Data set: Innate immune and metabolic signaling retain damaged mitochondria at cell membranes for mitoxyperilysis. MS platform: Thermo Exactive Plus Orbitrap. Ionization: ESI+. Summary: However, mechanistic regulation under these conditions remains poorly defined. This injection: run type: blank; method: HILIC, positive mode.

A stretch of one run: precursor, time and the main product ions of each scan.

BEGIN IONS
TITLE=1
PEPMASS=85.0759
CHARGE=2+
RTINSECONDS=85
68.0496 375
85.0760 999
END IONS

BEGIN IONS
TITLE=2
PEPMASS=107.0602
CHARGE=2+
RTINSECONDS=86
56.0498 16
63.0442 12
66.0340 999
79.0541 46
80.0494 58
89.0597 310
91.0542 43
107.0603 260
END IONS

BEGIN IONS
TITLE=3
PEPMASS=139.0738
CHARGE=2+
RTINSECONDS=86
56.0498 104
57.0212 212
68.9972 204
72.0807 61
93.0698 71
95.0855 73
97.0646 68
97.0760 164
98.0474 999
98.0713 119
111.0076 210
121.1012 57
122.0712 158
139.0745 376
END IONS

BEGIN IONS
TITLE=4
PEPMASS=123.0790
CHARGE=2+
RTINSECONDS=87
53.9594 10
82.0525 999
100.6836 10
103.5533 10
113.8126 11
123.0750 14
123.0795 70
136.3830 11
END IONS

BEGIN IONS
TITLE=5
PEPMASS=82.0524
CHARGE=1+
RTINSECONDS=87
54.0342 176
55.0375 269
60.0251 86
82.0526 999
END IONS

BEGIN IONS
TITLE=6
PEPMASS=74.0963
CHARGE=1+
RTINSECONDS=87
74.0601 28
74.0964 999
END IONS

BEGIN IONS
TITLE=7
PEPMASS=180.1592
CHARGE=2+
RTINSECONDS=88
56.0134 105
68.0496 119
95.0603 147
97.0760 351
98.0600 188
112.0869 106
120.0809 105
122.0712 128
137.0823 365
138.0778 140
138.0855 999
138.1028 140
139.0978 441
163.0978 322
END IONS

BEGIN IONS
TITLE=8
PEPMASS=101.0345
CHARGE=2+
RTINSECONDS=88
53.0026 18
55.0546 85
56.0498 38
57.0450 10
57.0702 284
58.0290 15
59.0606 999
60.0446 100
83.0602 12
84.0682 17
101.0346 92
END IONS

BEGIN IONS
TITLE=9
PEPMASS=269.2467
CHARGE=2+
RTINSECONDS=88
57.0702 449
69.0700 406
81.0699 220
83.0855 374
95.0855 277
97.0648 162
97.1012 341
109.1012 189
121.1012 294
135.1169 318
139.0026 999
149.1325 181
157.0132 340
219.2106 161
END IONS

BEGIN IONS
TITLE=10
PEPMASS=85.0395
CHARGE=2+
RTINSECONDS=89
54.5950 8
68.0495 36
70.6902 8
71.6330 8
74.5305 7
85.0396 999
91.8357 7
END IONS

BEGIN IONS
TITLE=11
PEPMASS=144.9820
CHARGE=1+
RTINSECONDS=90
57.0702 18
62.9292 118
80.9395 18
89.0597 20
103.9555 44
121.9662 999
131.9618 11
144.9822 27
END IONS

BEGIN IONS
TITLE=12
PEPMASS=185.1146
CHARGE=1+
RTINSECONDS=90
57.0701 15
67.0543 20
69.0699 27
72.0443 18
72.0807 17
83.0855 17
93.0700 17
97.0647 14
107.0853 24
110.0709 17
114.0913 31
129.0182 30
135.1166 17
185.1149 999
END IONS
